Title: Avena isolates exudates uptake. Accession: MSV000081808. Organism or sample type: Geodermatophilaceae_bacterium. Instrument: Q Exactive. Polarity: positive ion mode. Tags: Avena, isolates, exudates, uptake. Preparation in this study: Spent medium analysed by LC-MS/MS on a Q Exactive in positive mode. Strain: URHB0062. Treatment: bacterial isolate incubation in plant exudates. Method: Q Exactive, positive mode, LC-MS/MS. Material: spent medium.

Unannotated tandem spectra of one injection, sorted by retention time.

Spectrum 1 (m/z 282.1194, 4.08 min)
strong (>30%): 166.073
medium (5-30%): 114.962
weak (<5%): 167.077 171.024 265.003

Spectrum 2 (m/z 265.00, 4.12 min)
strong (>30%): 223.977 241.988 256.004
weak (<5%): 196.967 214.976 237.994

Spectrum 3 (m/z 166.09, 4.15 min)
strong (>30%): 166.087
medium (5-30%): 149.024
weak (<5%): 76.899 120.081 121.090 124.040 149.047

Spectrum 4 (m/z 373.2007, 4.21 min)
strong (>30%): 337.180 355.192 373.199
medium (5-30%): 58.936 145.102 295.169 309.186 327.197 356.191

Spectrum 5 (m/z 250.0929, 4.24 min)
strong (>30%): 98.985 232.083 241.988 250.094
medium (5-30%): 135.056 223.977
weak (<5%): 59.050 137.046 161.097 174.992

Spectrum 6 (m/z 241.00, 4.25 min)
strong (>30%): 213.993 223.978 232.004
weak (<5%): 73.029 101.061

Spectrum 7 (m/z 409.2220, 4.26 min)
strong (>30%): 355.191 373.201 391.214 409.224
medium (5-30%): 97.066 97.094 201.127 203.144 337.182 345.208

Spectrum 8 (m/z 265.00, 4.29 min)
strong (>30%): 223.978 241.988 256.004
weak (<5%): 196.966 237.994

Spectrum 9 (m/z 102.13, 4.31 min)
strong (>30%): 59.061 102.128
medium (5-30%): 60.045 60.065
weak (<5%): 58.066 60.059 74.061 74.097 84.082

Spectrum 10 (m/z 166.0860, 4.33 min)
strong (>30%): 166.087
medium (5-30%): 149.024
weak (<5%): 120.082 121.090 149.069

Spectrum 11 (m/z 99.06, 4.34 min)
strong (>30%): 81.046
medium (5-30%): 83.087 99.056
weak (<5%): 55.019 55.055 58.030 59.062 69.034 82.049 82.066

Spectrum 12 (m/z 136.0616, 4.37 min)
strong (>30%): 136.062
weak (<5%): 59.942 74.952 94.092

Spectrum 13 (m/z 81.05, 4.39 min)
strong (>30%): 54.035
medium (5-30%): 65.995
weak (<5%): 52.019 53.025 53.040 79.055

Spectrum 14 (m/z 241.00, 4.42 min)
strong (>30%): 213.993 223.978 232.004
medium (5-30%): 103.076
weak (<5%): 90.066 119.932 150.840 176.903 194.768 228.749

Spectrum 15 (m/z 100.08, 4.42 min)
strong (>30%): 59.061 100.076
medium (5-30%): 60.045 81.046
weak (<5%): 55.055 58.030 82.049 83.086

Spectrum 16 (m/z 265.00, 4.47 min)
strong (>30%): 223.978 241.988 256.004
weak (<5%): 196.967

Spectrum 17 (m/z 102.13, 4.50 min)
strong (>30%): 59.061 102.128
medium (5-30%): 60.045 60.065 61.041 84.082
weak (<5%): 58.066 60.059 74.061 74.097

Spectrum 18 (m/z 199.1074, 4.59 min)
strong (>30%): 199.108
medium (5-30%): 74.097 100.076
weak (<5%): 69.071 83.086 111.118 135.092 151.087 181.098

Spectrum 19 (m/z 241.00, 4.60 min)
strong (>30%): 213.993 223.977 232.003
medium (5-30%): 60.046 181.097

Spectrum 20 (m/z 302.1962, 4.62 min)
strong (>30%): 102.092 302.197
medium (5-30%): 123.117
weak (<5%): 62.061 81.071 103.095 128.108 184.171

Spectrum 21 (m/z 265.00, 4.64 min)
strong (>30%): 223.977 241.988 256.004
weak (<5%): 196.967

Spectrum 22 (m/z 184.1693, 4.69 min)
strong (>30%): 102.092 184.170
weak (<5%): 84.082 103.095

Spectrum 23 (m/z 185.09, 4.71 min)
strong (>30%): 102.092 185.093
medium (5-30%): 103.095
weak (<5%): 84.082 167.083

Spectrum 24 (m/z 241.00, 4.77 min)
strong (>30%): 213.993 223.977 232.004
medium (5-30%): 132.966 181.098 188.991 190.084 221.170
weak (<5%): 73.058 204.827

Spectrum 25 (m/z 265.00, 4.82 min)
strong (>30%): 223.977 241.988 256.004
weak (<5%): 196.967 237.994

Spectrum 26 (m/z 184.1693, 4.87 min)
strong (>30%): 102.092 184.170
weak (<5%): 84.082 103.095

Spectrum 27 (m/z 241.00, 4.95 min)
strong (>30%): 134.028 213.993 223.977 232.003
medium (5-30%): 60.046 74.952 77.104 180.102 221.170 222.077

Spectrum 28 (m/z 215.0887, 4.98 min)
strong (>30%): 215.089
medium (5-30%): 74.097
weak (<5%): 76.076 116.108 201.113

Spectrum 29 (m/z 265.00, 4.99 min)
strong (>30%): 223.978 241.988 256.004
weak (<5%): 196.967 237.994

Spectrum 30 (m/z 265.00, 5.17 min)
strong (>30%): 223.978 241.988 256.004
weak (<5%): 196.966 212.902 214.978 237.994

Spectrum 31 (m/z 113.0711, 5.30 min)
strong (>30%): 71.061 95.061 96.069 113.072
medium (5-30%): 68.051
weak (<5%): 55.019 69.034 69.071 79.055 86.061

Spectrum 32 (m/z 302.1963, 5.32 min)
strong (>30%): 102.092 302.197
medium (5-30%): 123.117
weak (<5%): 62.061 81.071 103.096 128.108 184.171

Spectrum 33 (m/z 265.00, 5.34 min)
strong (>30%): 223.978 241.988 256.004
weak (<5%): 121.029 196.967 237.993

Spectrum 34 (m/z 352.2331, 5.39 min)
strong (>30%): 103.076 259.191 289.202
medium (5-30%): 153.128 171.139 271.191
weak (<5%): 87.045 102.964 260.194 317.195

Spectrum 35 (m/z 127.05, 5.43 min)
strong (>30%): 127.051
medium (5-30%): 84.045
weak (<5%): 70.030 72.045 81.046 83.061 100.040 108.056 109.040 109.077

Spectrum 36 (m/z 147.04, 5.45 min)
strong (>30%): 119.050
medium (5-30%): 91.055 123.965
weak (<5%): 86.061 102.056 105.071 118.860 119.086 120.053

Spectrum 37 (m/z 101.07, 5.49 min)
strong (>30%): 59.061
medium (5-30%): 60.045
weak (<5%): 55.055 58.066 60.065 74.097 83.086 84.082 101.072

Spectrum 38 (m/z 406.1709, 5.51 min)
strong (>30%): 73.029 85.029 97.029 115.040 145.050 150.077 295.104
medium (5-30%): 127.040 133.050 406.170

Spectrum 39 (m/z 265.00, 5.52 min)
strong (>30%): 223.978 241.988 256.004
weak (<5%): 196.966 214.978 237.992

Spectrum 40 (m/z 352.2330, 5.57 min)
strong (>30%): 103.076 259.191 289.202
medium (5-30%): 153.128 260.195 271.192 335.206
weak (<5%): 59.050 290.205 325.872

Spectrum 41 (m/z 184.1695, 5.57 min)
strong (>30%): 102.092 128.108 184.170
medium (5-30%): 72.045
weak (<5%): 84.082 85.066 103.096 129.111

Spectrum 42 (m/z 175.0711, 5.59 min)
strong (>30%): 84.045
medium (5-30%): 87.045 98.061 98.985 100.040 114.056 126.056 127.051 157.062 175.074

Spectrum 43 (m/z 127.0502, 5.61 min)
strong (>30%): 84.045 127.051
medium (5-30%): 70.030 72.045
weak (<5%): 56.051 69.035 81.034 81.071 83.061 85.049

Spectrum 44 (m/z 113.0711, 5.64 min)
strong (>30%): 95.061 113.072
medium (5-30%): 68.051 84.045 96.045
weak (<5%): 58.066 69.035 70.030 79.055 96.064

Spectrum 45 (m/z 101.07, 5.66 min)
strong (>30%): 59.061
medium (5-30%): 60.046 101.072
weak (<5%): 55.055 58.066 60.065 74.097 83.086 84.082

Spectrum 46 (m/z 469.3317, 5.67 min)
strong (>30%): 469.333
medium (5-30%): 119.086 175.149 187.149 205.160 223.169 231.139 451.322
weak (<5%): 203.144 307.228

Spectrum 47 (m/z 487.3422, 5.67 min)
strong (>30%): 487.344
medium (5-30%): 205.159 231.139 249.186 307.227 433.310 451.323 469.332
weak (<5%): 187.149 223.172

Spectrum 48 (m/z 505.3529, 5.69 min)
strong (>30%): 187.149 205.160 223.170 451.321 469.333 487.346 505.356
medium (5-30%): 175.149 231.140 393.277

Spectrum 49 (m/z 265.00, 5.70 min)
strong (>30%): 223.978 241.988 256.004
weak (<5%): 196.967 214.978 237.993 251.984

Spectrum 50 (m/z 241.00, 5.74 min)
strong (>30%): 213.993 223.978 232.004
medium (5-30%): 60.046 97.029 223.072
weak (<5%): 69.034 171.114 196.967 212.053

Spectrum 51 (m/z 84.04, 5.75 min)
strong (>30%): 56.051
medium (5-30%): 53.003 55.019 55.055 57.035

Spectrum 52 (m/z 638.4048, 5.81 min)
strong (>30%): 134.061 152.071 638.407
weak (<5%): 151.063 153.075 187.149 205.159 223.170 451.324 469.332

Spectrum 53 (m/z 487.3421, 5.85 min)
strong (>30%): 487.344
medium (5-30%): 187.149 205.159 223.170 227.144 245.154 249.187 307.229 451.322 469.333

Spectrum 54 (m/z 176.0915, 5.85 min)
strong (>30%): 87.045 98.061 126.055 145.029
medium (5-30%): 90.056 114.055 116.071 149.024 158.082 176.092

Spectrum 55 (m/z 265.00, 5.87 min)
strong (>30%): 223.977 241.988 256.004
weak (<5%): 196.966 237.993 251.984

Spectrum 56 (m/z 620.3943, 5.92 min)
strong (>30%): 134.061 152.071 620.396
medium (5-30%): 205.160
weak (<5%): 135.064 147.117 151.063 153.075 433.314 451.322

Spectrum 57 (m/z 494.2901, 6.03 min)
strong (>30%): 134.061 152.071 494.292
medium (5-30%): 180.066
weak (<5%): 153.074 211.984 214.000 279.213 307.207 325.218

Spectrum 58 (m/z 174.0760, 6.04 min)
strong (>30%): 84.045 174.077
medium (5-30%): 57.035 61.029 85.029 91.040 98.985 114.056 115.040 156.066

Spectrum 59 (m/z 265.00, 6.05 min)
strong (>30%): 223.978 241.988 256.004
weak (<5%): 134.061 196.967 214.978 237.994 242.992 251.984

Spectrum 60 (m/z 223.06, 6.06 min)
strong (>30%): 97.029
medium (5-30%): 69.035 121.066 125.024 127.040 134.061 149.060 193.050 205.050 223.060
